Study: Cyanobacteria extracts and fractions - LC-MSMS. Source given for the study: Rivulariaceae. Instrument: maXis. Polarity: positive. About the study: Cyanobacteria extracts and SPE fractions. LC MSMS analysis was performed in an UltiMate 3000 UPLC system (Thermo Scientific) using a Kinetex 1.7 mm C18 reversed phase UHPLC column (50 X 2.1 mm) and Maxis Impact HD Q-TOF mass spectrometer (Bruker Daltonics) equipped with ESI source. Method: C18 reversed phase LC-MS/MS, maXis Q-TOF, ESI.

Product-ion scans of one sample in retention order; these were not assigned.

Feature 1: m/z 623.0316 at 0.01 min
{"x": [289.9303,331.9436,351.9510,393.9632,413.9706,415.9662,455.9826,457.9782,475.9903,477.9853,540.0040,541.0070,558.0150,623.0320],
 "h": [480,989,735,1960,1335,1253,1683,541,1851,3559,8894,1002,2639,10000]}

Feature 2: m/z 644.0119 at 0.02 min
{"x": [393.9704,582.0189,597.9586,602.0221,603.0075,644.0114],
 "h": [458,545,415,2756,440,10000]}

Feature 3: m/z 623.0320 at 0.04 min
{"x": [289.9304,331.9443,351.9513,393.9634,413.9701,415.9663,455.9828,457.9784,475.9893,477.9858,540.0037,541.0065,558.0153,623.0319],
 "h": [586,1022,859,1860,1148,1052,1503,553,1879,3015,8778,1048,2678,10000]}

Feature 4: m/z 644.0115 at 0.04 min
{"x": [339.1852,582.0097,602.0185,603.0251,622.0273,644.0138],
 "h": [417,440,3110,563,1068,10000]}

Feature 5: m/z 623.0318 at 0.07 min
{"x": [289.9304,331.9424,351.9518,393.9633,413.9707,415.9666,455.9824,457.9795,475.9896,477.9853,540.0048,541.0049,558.0153,623.0319],
 "h": [546,1057,736,1947,1316,1177,1651,551,1949,2985,8878,1048,2809,10000]}

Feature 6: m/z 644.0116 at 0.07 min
{"x": [90.9431,517.9944,582.0152,602.0222,603.0163,603.0588,622.0338,637.9864,639.9630,644.0109],
 "h": [436,477,1135,5044,718,558,1055,745,544,10000]}

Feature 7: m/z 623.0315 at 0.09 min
{"x": [289.9298,331.9444,351.9503,393.9637,413.9702,415.9664,455.9825,457.9776,475.9901,477.9851,540.0036,541.0054,558.0153,623.0316],
 "h": [547,939,733,2082,1360,1195,1711,565,2073,3465,8778,969,2928,10000]}

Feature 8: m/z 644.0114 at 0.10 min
{"x": [360.8675,432.9075,457.9847,539.9907,582.0087,602.0240,603.0237,617.9500,619.9702,622.0234,637.9639,639.9739,640.9944,644.0092],
 "h": [377,493,383,453,546,4092,383,540,511,1178,493,708,377,10000]}

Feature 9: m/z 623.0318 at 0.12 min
{"x": [289.9301,331.9440,351.9501,393.9640,413.9689,415.9663,455.9826,457.9779,475.9898,477.9859,540.0043,541.0059,558.0152,623.0317],
 "h": [477,908,747,1844,1121,1224,1678,501,1897,2895,8400,897,2743,10000]}

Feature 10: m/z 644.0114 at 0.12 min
{"x": [329.1906,455.9824,519.9943,539.9912,562.9868,582.0167,602.0218,603.0279,604.0323,622.0454,644.0101],
 "h": [592,621,570,519,526,826,6089,1060,526,1184,10000]}

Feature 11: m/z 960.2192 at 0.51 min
{"x": [339.1430,339.1840,339.2808,340.1853,341.2008,342.2046,343.2208,357.1935,622.0270,623.0231,644.0108,645.0129],
 "h": [413,5010,651,1169,3367,885,790,1208,801,378,10000,1885]}

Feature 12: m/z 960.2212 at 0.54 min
{"x": [337.1698,339.1809,340.1898,341.1981,342.2048,343.2171,357.1992,358.1915,622.0264,644.0093,645.0173],
 "h": [393,5605,866,3521,422,518,2290,405,593,10000,1049]}

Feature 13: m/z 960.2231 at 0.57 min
{"x": [339.1840,340.1859,341.2002,357.1985,622.0209,623.0452,644.0106,645.0120,780.2033],
 "h": [5254,622,2629,873,1031,399,10000,2313,360]}

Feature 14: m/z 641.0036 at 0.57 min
{"x": [200.9312,602.0195,603.0253,622.0380,640.9954],
 "h": [833,10000,997,1383,2556]}

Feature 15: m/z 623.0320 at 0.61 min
{"x": [289.9294,331.9438,351.9506,393.9631,413.9708,415.9668,455.9836,457.9802,475.9901,477.9856,540.0037,541.0060,558.0146,623.0323],
 "h": [499,1067,708,1988,1100,1132,1669,478,1904,3129,9020,1033,2855,10000]}

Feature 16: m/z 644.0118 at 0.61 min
{"x": [304.9045,356.8571,538.0141,582.0074,602.0233,603.0162,622.0490,644.0094],
 "h": [432,578,669,487,3638,638,426,10000]}

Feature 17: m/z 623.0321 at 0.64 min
{"x": [289.9308,331.9433,351.9506,393.9634,413.9710,415.9673,455.9830,457.9779,475.9901,477.9849,540.0043,541.0067,558.0148,623.0322],
 "h": [481,982,594,1859,1266,1195,1664,628,1934,3272,8759,911,2614,10000]}

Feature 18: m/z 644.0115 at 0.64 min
{"x": [224.9227,327.6559,328.2263,503.0268,518.0047,539.9989,542.0020,582.0182,602.0236,603.0214,637.9757,644.0123],
 "h": [379,420,420,354,626,400,630,395,2389,651,513,10000]}

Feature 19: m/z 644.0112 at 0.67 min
{"x": [327.2130,393.9609,602.0203,603.0215,622.0280,642.0243,644.0137],
 "h": [580,688,5068,618,1589,442,10000]}

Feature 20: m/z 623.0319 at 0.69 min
{"x": [289.9319,331.9439,351.9517,393.9636,413.9712,415.9665,455.9829,457.9793,475.9896,477.9857,540.0046,541.0081,558.0153,623.0322],
 "h": [610,1090,732,2011,1278,1079,1780,490,1931,3190,8025,972,2654,10000]}

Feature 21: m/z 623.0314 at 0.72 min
{"x": [289.9307,331.9433,351.9510,393.9638,413.9713,415.9666,455.9817,457.9779,475.9896,477.9853,540.0040,541.0060,558.0154,623.0316],
 "h": [532,808,632,1744,1015,1062,1631,425,1725,2729,7971,745,2432,10000]}

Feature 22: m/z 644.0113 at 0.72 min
{"x": [541.9961,582.0217,602.0199,603.0231,622.0461,644.0114],
 "h": [449,1006,3489,659,597,10000]}

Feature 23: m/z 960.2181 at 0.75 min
{"x": [339.1823,340.1858,341.1973,357.1939,570.4180,622.0255,644.0084,645.0138],
 "h": [5513,1396,2869,1772,401,726,10000,1483]}

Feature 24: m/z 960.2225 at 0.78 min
{"x": [107.9366,339.1838,340.1876,341.1980,342.2060,357.1890,358.1968,622.0358,644.0107,645.0134],
 "h": [323,6748,1150,2039,756,660,561,1188,10000,1711]}

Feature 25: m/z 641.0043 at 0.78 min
{"x": [525.9642,543.4550,602.0253,603.0250,622.0345],
 "h": [797,833,10000,1594,1039]}

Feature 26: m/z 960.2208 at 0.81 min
{"x": [339.1822,340.1817,341.1966,342.1999,357.1901,622.0132,623.0388,644.0099,645.0135,646.0140],
 "h": [4922,784,1976,627,1582,385,318,10000,1472,556]}

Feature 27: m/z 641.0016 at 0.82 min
{"x": [327.1899,477.9922,602.0220,603.0226,622.0291,641.0078],
 "h": [1216,1042,10000,1228,1687,1302]}

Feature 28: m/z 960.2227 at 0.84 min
{"x": [339.1821,340.1861,341.2000,342.2052,343.2147,357.1966,358.1968,622.0221,644.0108,645.0103],
 "h": [5386,1079,3262,392,643,634,731,373,10000,1451]}

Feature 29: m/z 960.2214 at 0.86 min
{"x": [337.2694,339.1821,340.1847,341.1982,342.2032,357.1962,622.0298,644.0093,645.0128,646.0174],
 "h": [419,6406,1223,1742,717,1506,1016,10000,1477,1006]}

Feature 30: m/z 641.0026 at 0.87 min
{"x": [323.1820,371.0985,393.2336,539.9990,602.0190,603.0255,622.0276,641.0122],
 "h": [1765,949,949,1243,10000,2688,1671,3235]}

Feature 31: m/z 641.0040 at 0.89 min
{"x": [275.1311,582.0079,602.0226,603.0261,622.0297],
 "h": [750,782,10000,2676,2666]}

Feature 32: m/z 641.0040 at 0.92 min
{"x": [325.1523,354.8808,366.8747,518.0214,519.9310,602.0203,603.0386,622.0291,641.0025],
 "h": [533,541,839,511,754,10000,1699,1440,709]}

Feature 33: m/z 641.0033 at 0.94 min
{"x": [318.9804,440.8503,539.9992,602.0223,603.0268,622.0240,641.0004],
 "h": [1171,901,1377,10000,1120,2124,2496]}

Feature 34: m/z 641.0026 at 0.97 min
{"x": [158.9418,325.2010,422.7497,582.0113,602.0236,603.0328,622.0343],
 "h": [1033,1033,1133,1693,10000,2281,1262]}

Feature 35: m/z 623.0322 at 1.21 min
{"x": [289.9318,331.9434,351.9518,393.9635,413.9706,415.9660,455.9818,457.9801,475.9893,477.9855,540.0039,541.0057,558.0153,623.0320],
 "h": [634,1127,767,2045,1226,1108,1835,638,1993,3265,9277,1112,2983,10000]}

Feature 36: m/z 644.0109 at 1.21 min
{"x": [246.9054,393.9593,518.0081,582.0037,602.0220,603.0116,603.0527,622.0419,637.9855,641.0121,644.0122],
 "h": [485,423,441,572,3313,504,534,1069,715,447,10000]}

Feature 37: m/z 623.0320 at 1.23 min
{"x": [331.9435,351.9508,353.9472,393.9628,413.9715,415.9657,455.9838,457.9783,475.9899,477.9851,540.0042,541.0074,558.0153,623.0315],
 "h": [916,615,433,2009,1200,1176,1723,574,1793,3236,8161,885,2576,10000]}

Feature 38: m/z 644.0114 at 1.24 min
{"x": [324.8773,477.9836,582.0204,602.0186,603.0278,622.0320,644.0096],
 "h": [460,466,876,3440,540,595,10000]}

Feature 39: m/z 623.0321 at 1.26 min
{"x": [289.9292,331.9434,351.9513,393.9639,413.9700,415.9657,455.9824,457.9799,475.9893,477.9856,540.0037,541.0070,558.0150,623.0316],
 "h": [481,801,807,1780,929,1122,1418,599,1728,3002,8140,962,2849,10000]}

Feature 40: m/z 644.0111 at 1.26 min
{"x": [518.0004,540.0073,542.0005,562.0085,582.0064,602.0262,603.0296,622.0381,644.0078],
 "h": [524,773,679,591,551,3333,779,511,10000]}

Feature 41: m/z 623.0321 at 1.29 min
{"x": [289.9301,331.9437,351.9499,393.9632,413.9707,415.9664,455.9826,457.9787,475.9900,477.9854,540.0040,541.0062,558.0152,623.0321],
 "h": [484,1020,730,1939,1112,1142,1609,532,1944,3435,8352,913,2798,10000]}

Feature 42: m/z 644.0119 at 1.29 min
{"x": [232.9076,336.9375,449.8159,518.0159,532.7659,582.0154,602.0220,603.0295,622.0316,639.9839,644.0082],
 "h": [418,356,362,458,336,372,3494,881,800,713,10000]}

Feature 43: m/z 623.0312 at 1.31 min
{"x": [289.9315,331.9438,351.9511,393.9636,413.9705,415.9655,455.9827,457.9794,475.9895,477.9861,540.0037,541.0059,558.0152,623.0316],
 "h": [571,908,696,1766,1278,1077,1639,605,1693,3001,8025,990,2734,10000]}

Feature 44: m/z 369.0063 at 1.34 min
{"x": [100.9400,120.9475,206.9100,252.9661,290.9771,291.8990,298.9754,301.9984,306.9840,317.9873,330.8051,353.9492,355.9390],
 "h": [4871,4146,3887,4871,10000,4299,4819,3420,3472,4561,3420,6270,3938]}

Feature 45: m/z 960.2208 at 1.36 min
{"x": [158.9413,339.1830,341.1974,342.2041,343.2175,357.1941,622.0151,644.0126,645.0156,771.7270],
 "h": [318,5254,3083,671,869,816,291,10000,1482,388]}

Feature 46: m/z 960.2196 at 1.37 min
{"x": [226.9388,339.1830,340.1881,341.1986,342.2067,357.1923,622.0404,624.0294,644.0114,645.0186,646.0027],
 "h": [349,4927,850,2664,539,760,751,316,10000,1890,335]}

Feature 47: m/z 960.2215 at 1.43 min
{"x": [226.9370,339.1820,340.1909,341.2006,342.2033,343.2072,357.1923,358.1992,622.0293,644.0093,645.0168,766.9264],
 "h": [380,5181,1344,3235,844,551,1103,588,676,10000,1274,306]}

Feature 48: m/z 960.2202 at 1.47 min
{"x": [339.1824,340.1851,341.1941,342.1986,343.1875,357.1917,622.0318,644.0099,645.0142,646.0247],
 "h": [6646,1494,1693,981,343,1042,287,10000,2089,512]}

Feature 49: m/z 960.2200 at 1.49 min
{"x": [90.9448,288.9044,337.1594,339.1828,340.1866,341.1997,342.1991,343.2176,357.1953,358.2030,359.2011,622.0388,644.0125,645.0140],
 "h": [415,321,317,5059,869,1550,392,626,952,407,282,423,10000,1151]}

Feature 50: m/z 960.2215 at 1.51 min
{"x": [339.1838,340.1877,341.1981,342.2044,357.1933,358.2014,643.9287,644.0109,645.0076,646.0004],
 "h": [5132,1649,1509,1004,1364,600,300,10000,1335,409]}

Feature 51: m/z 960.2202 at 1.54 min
{"x": [337.1605,339.1838,340.1873,341.2001,342.1966,343.1715,343.2154,357.1912,358.1927,622.0316,644.0101,645.0156,646.0228,807.9243],
 "h": [318,6338,577,2074,428,355,846,1087,346,914,10000,1447,323,373]}

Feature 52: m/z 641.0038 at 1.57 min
{"x": [540.0001,581.0942,597.0822,602.0241,603.0273,623.0401,641.0079],
 "h": [1843,793,770,10000,1470,1179,945]}

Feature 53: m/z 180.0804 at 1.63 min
{"x": [77.0036,79.0204,91.0211,101.9848,103.0228,105.0147,105.0392,106.0424,113.9315,131.9469,134.9737,150.9285,158.9421,176.9589],
 "h": [786,1185,767,444,3264,817,10000,494,444,456,652,475,482,824]}

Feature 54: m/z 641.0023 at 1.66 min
{"x": [253.9305,288.9096,322.8922,384.0062,458.8558,540.0007,582.0132,602.0248,603.0189,622.0330],
 "h": [880,919,1084,880,995,1288,1288,10000,906,1174]}

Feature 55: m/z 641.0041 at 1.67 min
{"x": [460.8368,474.8502,539.9913,582.0176,602.0208,603.0309,605.3468,622.0277,641.0042],
 "h": [1135,1000,973,1081,10000,1621,959,1000,1243]}

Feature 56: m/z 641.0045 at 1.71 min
{"x": [307.9757,393.9729,440.8843,539.9985,582.0331,602.0247,603.0195,622.0283,641.0068],
 "h": [911,822,756,933,767,10000,1500,1300,1500]}

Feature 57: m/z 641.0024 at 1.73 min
{"x": [455.9871,582.0305,602.0198,603.0374,622.0298,640.9997],
 "h": [1306,788,10000,1953,1482,1047]}

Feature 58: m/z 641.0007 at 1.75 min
{"x": [323.1269,428.2173,455.0342,602.0190,603.0299,622.0188,640.9990],
 "h": [956,932,969,10000,908,1271,1089]}

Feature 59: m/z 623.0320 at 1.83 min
{"x": [289.9300,331.9443,351.9498,393.9640,413.9707,415.9677,455.9830,457.9789,475.9892,477.9853,540.0038,541.0073,558.0142,623.0319],
 "h": [586,941,662,1866,1041,1025,1551,446,1599,3050,7953,952,2576,10000]}

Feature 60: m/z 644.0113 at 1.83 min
{"x": [462.9799,499.4568,540.0292,602.0233,603.0337,622.0339,644.0109],
 "h": [489,463,534,3513,714,450,10000]}

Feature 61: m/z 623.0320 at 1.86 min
{"x": [289.9301,331.9443,351.9510,393.9632,413.9710,415.9659,455.9815,457.9789,475.9896,477.9853,540.0043,541.0060,558.0152,623.0320],
 "h": [496,897,724,1604,983,1149,1551,405,1702,3071,8301,1006,2441,10000]}

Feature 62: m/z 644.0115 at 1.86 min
{"x": [519.0168,540.0073,542.0080,582.0222,602.0206,603.0206,622.0255,644.0121],
 "h": [323,612,393,547,5171,831,981,10000]}

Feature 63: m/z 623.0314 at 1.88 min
{"x": [289.9302,331.9428,351.9506,393.9632,413.9701,415.9665,455.9836,457.9790,475.9896,477.9852,540.0042,541.0082,558.0150,623.0313],
 "h": [551,805,678,1648,1018,1205,1543,537,1697,3042,7681,867,2366,10000]}

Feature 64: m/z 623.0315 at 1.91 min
{"x": [289.9311,331.9435,351.9500,393.9631,413.9696,415.9659,455.9825,457.9779,475.9890,477.9847,540.0040,541.0068,558.0139,623.0320],
 "h": [570,955,679,2049,1169,1137,1572,547,1929,3066,8413,964,2964,10000]}

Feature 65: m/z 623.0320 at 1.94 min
{"x": [289.9319,331.9427,351.9506,393.9630,413.9706,415.9676,455.9821,457.9773,475.9895,477.9852,540.0038,541.0055,558.0150,623.0314],
 "h": [459,925,631,1753,1152,1048,1484,492,1958,3009,7996,930,2447,10000]}

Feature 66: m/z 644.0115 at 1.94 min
{"x": [285.1908,300.7481,517.9898,602.0192,603.0292,644.0089],
 "h": [492,705,503,4016,363,10000]}

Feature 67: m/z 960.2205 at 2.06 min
{"x": [337.1690,339.1811,340.1868,341.1992,342.1974,343.1823,355.1806,357.1970,358.1999,622.0347,644.0092,645.0152],
 "h": [301,4473,737,1704,645,399,301,1212,327,453,10000,1802]}

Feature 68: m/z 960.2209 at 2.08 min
{"x": [338.9408,339.1830,340.1874,341.1973,343.1777,343.2144,357.1949,358.1957,622.0258,644.0117,645.0142,645.9921],
 "h": [339,6289,1547,2773,448,740,1481,504,504,10000,1198,372]}

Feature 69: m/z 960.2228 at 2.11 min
{"x": [337.1754,339.1805,339.2725,340.1815,341.2002,343.2165,357.1919,644.0118,645.0170,646.0179,826.5977],
 "h": [359,5161,440,728,1560,565,1011,10000,1283,397,359]}

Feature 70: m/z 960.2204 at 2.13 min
{"x": [339.1823,340.1875,341.1995,342.1958,343.2151,357.1980,594.8239,622.0306,644.0099,645.0077,729.7599],
 "h": [6445,1934,4351,679,667,1126,428,1230,10000,2454,508]}

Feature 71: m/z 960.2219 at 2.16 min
{"x": [175.0136,323.1873,337.1723,339.1846,340.1884,341.2005,342.2062,343.2130,357.1931,622.0291,644.0129,645.0121],
 "h": [294,374,682,3706,1444,2649,428,321,1035,615,10000,1824]}

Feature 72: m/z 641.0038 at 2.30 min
{"x": [355.1724,455.9835,518.0071,518.9429,519.0005,602.0176,622.0227,623.0347,641.0045],
 "h": [1198,1030,862,826,803,10000,2288,790,2360]}

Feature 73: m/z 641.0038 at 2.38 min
{"x": [298.8802,339.1790,341.1951,471.8926,539.9979,602.0237,603.0197,619.9708,622.0259,641.0020],
 "h": [1024,994,1360,1462,1389,10000,1886,994,2192,2047]}

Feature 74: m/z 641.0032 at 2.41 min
{"x": [455.9814,472.8548,602.0173,603.0284,622.0350,641.0062],
 "h": [813,837,10000,1554,1857,837]}

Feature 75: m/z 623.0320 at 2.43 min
{"x": [289.9318,331.9443,351.9515,393.9642,413.9708,415.9672,455.9831,457.9800,475.9904,477.9858,540.0046,541.0067,558.0151,623.0322],
 "h": [703,1066,844,1865,1261,1171,1762,591,1874,3072,8413,939,2901,10000]}

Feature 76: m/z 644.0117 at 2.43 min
{"x": [327.2124,425.8149,582.0209,602.0187,603.0222,622.0300,644.0090],
 "h": [453,506,659,4241,692,1725,10000]}

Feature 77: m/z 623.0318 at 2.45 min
{"x": [289.9311,331.9434,351.9507,393.9640,413.9701,415.9663,455.9830,457.9794,475.9897,477.9849,540.0039,541.0071,558.0149,623.0316],
 "h": [571,933,658,1773,1019,964,1456,566,1674,2899,7992,782,2445,10000]}

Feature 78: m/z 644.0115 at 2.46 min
{"x": [285.9425,307.0807,325.2043,358.8505,582.0066,602.0231,622.0305,644.0123],
 "h": [374,441,547,452,486,2284,614,10000]}

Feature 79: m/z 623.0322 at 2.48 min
{"x": [289.9315,331.9436,351.9510,393.9633,413.9705,415.9658,455.9823,457.9781,475.9899,477.9846,540.0036,541.0066,558.0154,623.0317],
 "h": [604,997,730,1998,1208,1210,1719,602,1847,3263,8638,971,2619,10000]}

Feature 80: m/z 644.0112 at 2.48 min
{"x": [453.9875,582.0276,602.0212,603.0249,622.0329,644.0110],
 "h": [447,471,4272,777,845,10000]}

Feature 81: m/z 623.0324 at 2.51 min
{"x": [289.9299,331.9432,351.9516,393.9641,413.9715,415.9662,455.9827,457.9774,475.9894,477.9859,540.0039,541.0072,558.0154,623.0316],
 "h": [521,929,646,1888,1238,1143,1693,410,1757,3081,7889,902,2640,10000]}

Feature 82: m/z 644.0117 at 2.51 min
{"x": [247.9505,455.9821,602.0212,622.0286,637.9644,644.0114],
 "h": [459,429,1871,471,507,10000]}

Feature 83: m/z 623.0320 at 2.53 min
{"x": [289.9313,331.9437,351.9510,393.9633,413.9708,415.9673,455.9831,457.9795,475.9897,477.9858,540.0043,541.0079,558.0155,623.0314],
 "h": [506,1052,724,1833,1239,1057,1586,463,1712,3227,8402,1065,2452,10000]}

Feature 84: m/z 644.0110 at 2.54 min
{"x": [325.1968,582.0137,602.0198,603.0246,622.0301,641.0069,644.0100],
 "h": [399,515,3389,709,612,408,10000]}

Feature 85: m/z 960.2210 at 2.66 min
{"x": [150.0673,187.1069,215.1003,243.0974,268.1167,295.1534,339.1827,409.2027,420.1857,421.1913,503.2261,644.0126,804.3952,945.4755],
 "h": [2900,892,1537,4963,1116,691,1371,1213,10000,2354,1104,2629,851,2671]}

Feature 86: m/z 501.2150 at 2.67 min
{"x": [150.0667,151.0699,308.1183,309.1163,331.1278,340.1313,363.1374,420.6615,442.6736,443.1766,479.2037,492.2103,492.7124,501.2149],
 "h": [10000,1085,4658,1132,823,1388,851,1214,1527,1006,1527,1549,1143,9722]}

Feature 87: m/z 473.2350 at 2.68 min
{"x": [114.0619,142.0603,150.0666,167.0587,170.0745,171.0765,215.1003,220.1163,224.0860,243.0963,268.1155,295.1561,298.1458,391.1908],
 "h": [3025,3982,10000,2465,6162,1384,2181,1431,1388,1384,6118,2688,1987,1996]}

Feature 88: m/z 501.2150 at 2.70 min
{"x": [150.0665,151.0704,308.1173,309.1183,340.1288,354.1306,363.1378,421.1359,442.6757,451.6758,479.7022,492.2086,492.7103,501.2144],
 "h": [10000,1277,5396,880,1412,993,876,1064,1725,1212,1121,2020,1534,8657]}

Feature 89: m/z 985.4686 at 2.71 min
{"x": [158.9465,226.9296,339.1799,501.2145,518.1119,622.0409,644.0121,660.2961,868.3928,907.8608,941.4517,967.4601,968.4600,985.4702],
 "h": [282,218,212,392,227,233,334,209,206,215,198,410,233,10000]}

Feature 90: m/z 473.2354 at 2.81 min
{"x": [114.0619,142.0612,150.0670,167.0595,170.0754,187.1034,215.0989,224.0866,243.1157,268.1144,295.1532,298.1422,391.1912,409.1964],
 "h": [1733,4919,10000,2627,5400,1876,2627,2162,2034,6128,1729,1644,2415,1813]}

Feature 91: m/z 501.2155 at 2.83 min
{"x": [150.0670,267.0905,308.1178,309.1203,340.1323,354.1305,420.6620,421.1602,433.6696,442.6745,451.6753,470.1980,492.2068,501.2139],
 "h": [10000,1093,6260,1903,1686,1267,1050,1207,1147,1417,1089,1294,1713,9688]}
